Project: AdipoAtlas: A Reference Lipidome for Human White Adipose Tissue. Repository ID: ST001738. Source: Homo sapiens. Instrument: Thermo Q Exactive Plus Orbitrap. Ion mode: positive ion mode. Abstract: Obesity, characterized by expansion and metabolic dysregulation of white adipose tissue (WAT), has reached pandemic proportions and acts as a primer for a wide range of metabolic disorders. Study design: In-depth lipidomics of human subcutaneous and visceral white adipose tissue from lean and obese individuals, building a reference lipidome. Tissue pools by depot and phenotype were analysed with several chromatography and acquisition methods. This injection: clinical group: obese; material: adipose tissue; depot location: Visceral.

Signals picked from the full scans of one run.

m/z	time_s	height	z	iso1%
473.345	47	8.5e5	-	-
195.088	47	7.9e5	-	-
184.133	47	7.0e5	-	-
495.452	47	5.8e5	-	-
634.541	47	5.0e5	-	-
437.374	47	2.3e6	-	-
317.157	47	2.2e6	-	-
654.442	47	1.9e6	1	33
666.492	47	1.5e6	-	-
205.039	47	1.5e6	-	-
532.384	47	1.4e6	-	-
554.463	47	1.3e6	-	-
223.154	47	1.0e6	-	-
700.572	47	9.7e5	-	-
237.170	47	7.4e5	-	-
792.708	47	6.7e5	-	-
682.474	47	5.5e5	-	-
286.238	47	5.0e5	-	-
186.113	47	4.8e5	-	-
361.183	48	1.1e6	-	-
423.358	48	8.1e5	-	-
198.149	48	7.8e5	-	-
526.863	48	7.2e5	-	-
210.087	48	6.1e5	-	-
184.145	48	4.0e5	-	-
256.851	48	8.7e5	-	-
298.186	48	7.9e5	-	-
384.322	48	7.6e5	-	-
445.971	48	6.9e5	-	-
181.072	48	6.6e5	-	-
698.469	49	2.0e6	1	41
249.065	49	1.9e6	-	-
190.108	49	6.9e5	-	-
340.260	49	6.1e5	-	-
371.291	49	5.2e5	-	-
675.676	49	4.5e5	-	-
358.295	49	4.5e5	-	-
182.118	49	4.3e5	-	-
590.427	49	2.3e6	1	33
380.210	49	1.9e6	1	28
316.239	49	1.3e6	-	-
189.081	49	1.1e6	-	-
626.484	49	9.9e5	-	-
195.118	49	9.0e5	-	-
824.580	49	8.1e5	-	-
231.170	49	7.4e5	-	-
598.489	49	7.4e5	-	-
396.149	49	7.3e5	-	-
504.441	49	7.2e5	-	-
340.233	49	5.9e5	-	-
612.505	49	5.3e5	-	-
235.012	49	5.2e5	-	-
257.222	49	4.6e5	-	-
228.160	49	4.3e5	-	-
642.479	50	1.8e6	1	34
584.474	50	1.6e6	-	-
342.212	50	1.2e6	-	-
576.411	50	1.0e6	-	-
196.154	50	1.0e6	-	-
537.260	50	8.0e5	-	-
670.510	50	7.7e5	-	-
337.167	50	6.9e5	-	-
189.053	50	6.6e5	-	-
275.147	50	5.7e5	-	-
241.184	50	5.6e5	-	-
156.102	50	5.3e5	-	-
229.118	50	4.4e5	-	-
212.165	51	1.9e6	-	-
253.165	51	1.5e6	-	-
556.304	51	1.1e6	-	-
822.565	51	6.7e5	-	-
330.228	51	5.4e5	-	-
841.607	51	5.3e5	-	-
337.274	51	4.9e5	-	-
839.591	51	4.5e5	-	-
796.549	51	1.1e6	-	-
255.207	51	7.6e5	-	-
248.678	51	4.7e5	-	-
798.560	51	3.9e5	-	-
528.411	52	2.2e6	-	-
177.112	52	2.2e6	-	-
424.255	52	5.9e5	-	-
532.304	52	5.8e5	-	-
176.983	52	4.1e5	-	-
233.079	52	1.9e6	-	-
395.221	52	8.0e5	-	-
296.170	52	6.4e5	-	-
534.319	52	3.8e5	-	-
412.218	52	3.5e5	-	-
293.211	52	3.2e5	-	-
642.515	53	6.0e5	-	-
772.549	53	5.8e5	-	-
686.505	53	1.5e6	-	-
634.453	53	1.1e6	1	37
620.437	53	9.3e5	-	-
342.254	53	8.6e5	-	-
770.526	53	8.4e5	-	-
529.415	53	6.3e5	-	-
195.129	53	6.3e5	-	-
603.535	53	4.8e5	-	-
171.102	53	4.4e5	-	-
301.126	53	4.4e5	-	-
397.216	53	3.1e5	-	-
195.118	54	1.1e6	-	-
386.239	54	1.0e6	1	34
295.191	54	9.1e5	-	-
814.552	54	8.3e5	-	-
400.254	54	8.2e5	-	-
197.130	54	6.5e5	-	-
215.089	54	4.9e5	-	-
456.244	54	4.7e5	-	-
283.263	54	4.0e5	-	-
228.121	54	3.5e5	-	-
452.322	54	3.2e5	-	-
254.090	54	2.8e5	-	-
307.227	54	2.8e5	-	-
742.495	54	2.2e6	-	-
299.258	54	1.6e6	1	24
293.091	54	1.5e6	-	-
349.214	54	1.4e6	-	-
270.218	54	1.2e6	-	-
279.144	54	1.2e6	-	-
628.499	54	1.1e6	1	40
195.119	54	1.0e6	-	-
356.186	54	1.0e6	-	-
217.121	54	9.4e5	-	-
331.259	54	9.1e5	-	-
207.149	54	9.0e5	-	-
281.248	54	7.7e5	-	-
233.150	54	6.5e5	-	-
714.536	54	6.1e5	-	-
316.155	54	5.7e5	-	-
389.276	54	5.5e5	-	-
377.178	54	5.4e5	-	-
500.270	54	4.9e5	-	-
573.441	54	4.7e5	-	-
316.321	54	4.1e5	-	-
221.117	54	3.3e5	-	-
656.531	54	2.9e5	-	-
646.613	54	2.9e5	-	-
221.153	54	2.9e5	-	-
263.237	54	2.7e5	-	-
323.170	55	1.6e6	-	-
314.217	55	1.5e6	-	-
687.508	55	7.2e5	-	-
288.150	55	3.7e5	-	-
192.105	55	3.3e5	-	-
153.114	55	2.3e6	-	-
358.187	55	2.0e6	-	-
163.098	55	1.7e6	-	-
165.114	55	1.6e6	-	-
192.125	55	9.6e5	-	-
271.227	55	7.1e5	-	-
194.140	55	6.2e5	-	-
152.118	55	5.8e5	-	-
438.306	55	4.8e5	-	-
342.081	55	4.0e5	-	-
214.084	55	3.6e5	-	-
572.437	56	1.5e6	-	-
151.098	56	1.4e6	-	-
295.227	56	1.4e6	-	-
758.562	56	4.9e5	-	-
345.152	56	4.8e5	-	-
322.186	56	3.1e5	-	-
188.165	56	2.9e5	-	-
253.216	56	2.8e5	-	-
786.521	56	1.9e6	1	42
153.066	56	1.4e6	-	-
686.541	56	4.1e5	-	-
325.238	56	3.4e5	-	-
315.221	56	2.4e5	-	-
182.118	56	2.3e5	-	-
350.217	56	1.9e5	-	-
730.531	57	1.2e6	-	-
444.280	57	1.1e6	1	26
678.479	57	8.4e5	-	-
664.464	57	5.8e5	-	-
388.242	57	3.7e5	-	-
330.212	57	3.0e5	-	-
278.108	57	2.6e5	-	-
279.232	57	2.0e6	1	22
297.243	57	1.5e6	-	-
297.111	57	6.7e5	-	-
672.526	57	6.1e5	1	41
225.133	57	6.0e5	-	-
277.216	57	5.5e5	-	-
359.191	57	4.8e5	-	-
274.122	57	3.1e5	-	-
213.149	57	2.3e5	-	-
500.395	57	2.2e5	-	-
268.176	58	2.1e6	-	-
189.073	58	2.0e6	-	-
424.291	58	1.5e6	2	54
159.008	58	6.4e5	-	-
245.150	58	6.0e5	-	-
438.808	58	2.8e5	-	-
759.566	58	2.8e5	-	-
260.140	58	2.7e5	-	-
153.127	58	2.6e5	-	-
358.207	58	2.2e5	-	-
658.510	58	2.0e6	1	35
630.479	58	1.7e6	1	34
277.105	58	1.7e6	-	-
367.196	58	1.3e6	1	22
205.118	58	1.0e6	-	-
831.551	58	8.3e5	-	-
265.060	58	8.1e5	-	-
337.117	58	7.3e5	-	-
858.579	58	6.8e5	-	-
433.302	58	6.6e5	-	-
273.131	58	5.8e5	-	-
430.265	58	5.6e5	-	-
731.534	58	5.4e5	-	-
203.139	58	5.4e5	-	-
200.034	58	3.8e5	-	-
506.457	58	3.8e5	-	-
815.556	58	3.3e5	-	-
339.326	58	3.2e5	-	-
679.482	58	2.9e5	-	-
220.003	58	2.7e5	-	-
183.138	58	2.6e5	-	-
191.103	58	2.5e5	-	-
788.527	58	2.1e5	-	-
616.463	59	1.1e6	1	32
285.210	59	4.0e5	-	-
730.567	59	2.7e5	-	-
828.604	59	2.5e5	-	-
218.007	59	6.9e5	-	-
299.106	59	3.1e5	-	-
389.178	60	5.1e5	-	-
214.095	60	3.0e5	-	-
544.297	60	3.9e5	-	-
802.589	61	4.1e5	-	-
708.489	61	4.1e5	-	-
283.095	61	3.1e5	-	-
265.196	61	2.7e5	-	-
900.801	61	1.9e5	-	-
830.547	61	1.8e6	-	-
688.521	61	1.6e6	1	37
774.557	61	1.1e6	1	46
722.505	61	5.0e5	-	-
716.552	61	4.7e5	1	56
605.551	61	2.8e5	-	-
476.369	61	2.6e5	-	-
487.343	61	2.5e5	-	-
372.259	61	2.5e5	-	-
792.575	61	2.2e5	-	-
886.610	61	1.9e5	-	-
340.197	62	1.6e6	-	-
358.244	62	1.4e6	1	18
197.038	62	8.4e5	-	-
177.102	62	8.0e5	-	-
488.307	62	5.2e5	-	-
315.196	62	4.3e5	-	-
474.291	62	3.6e5	-	-
578.523	62	2.8e5	-	-
243.196	62	2.6e5	-	-
184.118	62	1.5e6	-	-
460.319	62	1.4e6	-	-
702.536	62	1.2e6	1	43
674.505	62	1.2e6	1	33
766.561	62	4.4e5	-	-
474.335	62	4.3e5	2	66
902.605	62	4.3e5	-	-
239.156	62	4.1e5	-	-
859.582	62	3.0e5	-	-
448.782	62	2.6e5	-	-
205.048	62	2.2e5	-	-
872.630	62	2.1e5	-	-
742.561	63	1.9e6	1	41
764.543	63	7.8e5	1	41
660.490	63	6.8e5	-	-
477.329	63	4.4e5	-	-
569.542	63	4.4e5	-	-
758.582	63	3.4e5	-	-
670.474	63	3.0e5	-	-
236.165	63	2.8e5	-	-
634.445	63	2.5e5	-	-
462.343	63	2.1e5	-	-
575.504	63	2.0e5	-	-
369.352	63	1.9e5	-	-
184.108	64	2.1e6	1	11
214.085	64	3.2e5	-	-
374.239	64	3.1e5	-	-
164.967	64	2.2e5	-	-
168.095	65	7.1e5	-	-
460.821	65	6.2e5	-	-
461.279	65	6.1e5	-	-
402.234	65	3.4e5	-	-
464.228	65	2.3e5	-	-
509.858	65	2.2e5	-	-
193.163	65	3.3e5	-	-
214.085	65	3.2e5	-	-
300.211	65	3.2e5	-	-
245.079	65	3.2e5	-	-
418.309	65	2.8e5	-	-
412.306	65	2.6e5	-	-
215.164	65	2.5e5	-	-
188.093	66	2.8e5	-	-
409.331	66	2.3e5	-	-
175.108	66	2.0e5	-	-
154.134	66	2.0e5	-	-
732.547	66	1.4e6	1	39
328.233	66	1.2e6	-	-
321.131	66	1.1e6	-	-
718.531	66	7.0e5	1	52
204.125	66	4.7e5	-	-
766.532	66	3.6e5	-	-
498.382	66	3.5e5	-	-
509.356	66	3.2e5	-	-
661.493	66	3.1e5	-	-
154.098	66	2.9e5	-	-
235.169	66	2.8e5	-	-
752.516	66	2.6e5	-	-
972.735	67	1.6e6	1	57
874.574	67	1.3e6	1	50
818.584	67	9.4e5	1	47
746.562	67	9.3e5	1	40
411.223	67	6.9e5	-	-
588.323	67	4.1e5	-	-
878.600	67	3.9e5	-	-
846.616	67	3.8e5	-	-
521.355	67	3.8e5	-	-
317.212	67	3.7e5	-	-
392.137	67	2.6e5	-	-
437.363	67	2.4e5	-	-
670.976	67	2.2e5	-	-
774.594	67	2.1e5	-	-
426.322	67	2.1e5	-	-
381.143	67	2.1e5	-	-
269.160	67	4.2e5	-	-
714.500	67	3.2e5	-	-
338.422	67	2.8e5	-	-
656.960	67	2.3e5	-	-
229.155	67	2.1e5	-	-
319.227	67	2.0e5	-	-
167.034	67	2.0e5	-	-
402.270	68	1.0e6	-	-
496.349	68	6.6e5	2	62
286.202	68	2.9e5	-	-
678.973	68	2.7e5	-	-
395.258	68	2.1e5	-	-
404.293	68	7.3e5	2	45
461.322	68	3.0e5	-	-
218.093	68	1.9e5	-	-
482.333	69	1.5e6	2	49
306.161	69	8.1e5	-	-
469.320	69	5.9e5	2	37
255.064	69	5.4e5	-	-
338.622	69	3.7e5	-	-
286.186	69	3.0e5	-	-
202.185	69	2.7e5	-	-
946.631	69	2.7e5	-	-
563.699	69	2.2e5	-	-
518.318	69	2.1e5	-	-
257.059	69	1.9e5	-	-
656.458	69	4.3e5	-	-
704.516	69	3.6e5	-	-
285.179	69	2.6e5	-	-
203.178	69	2.2e5	-	-
270.279	69	1.9e5	-	-
298.186	70	6.6e5	-	-
422.775	70	4.3e5	2	40
470.795	70	2.3e5	-	-
300.211	70	2.3e5	-	-
439.351	70	2.1e5	-	-
397.304	70	1.4e6	2	40
294.160	70	1.0e6	1	21
161.065	70	2.9e5	-	-
423.026	70	2.8e5	-	-
563.365	70	2.7e5	-	-
425.335	70	2.4e5	-	-
692.989	70	2.3e5	-	-
403.273	70	2.0e5	-	-
810.558	70	2.0e5	-	-
568.458	71	1.4e6	1	35
440.322	71	1.1e6	-	-
918.600	71	7.8e5	1	46
788.552	71	6.6e5	1	65
776.573	71	6.3e5	-	-
404.311	71	6.2e5	-	-
828.545	71	6.0e5	-	-
454.338	71	5.1e5	2	57
678.471	71	4.6e5	-	-
269.267	71	4.5e5	-	-
467.346	71	2.9e5	-	-
975.753	71	2.4e5	-	-
844.615	71	2.3e5	-	-
328.212	71	7.4e5	-	-
176.128	71	6.6e5	-	-
468.972	71	5.7e5	3	81
269.211	71	5.4e5	-	-
230.129	71	4.9e5	-	-
700.484	71	4.4e5	2	113
334.295	71	4.0e5	-	-
317.269	71	3.7e5	-	-
270.207	71	2.3e5	-	-
356.352	71	2.1e5	-	-
183.138	71	2.0e5	-	-
540.426	72	2.3e6	1	43
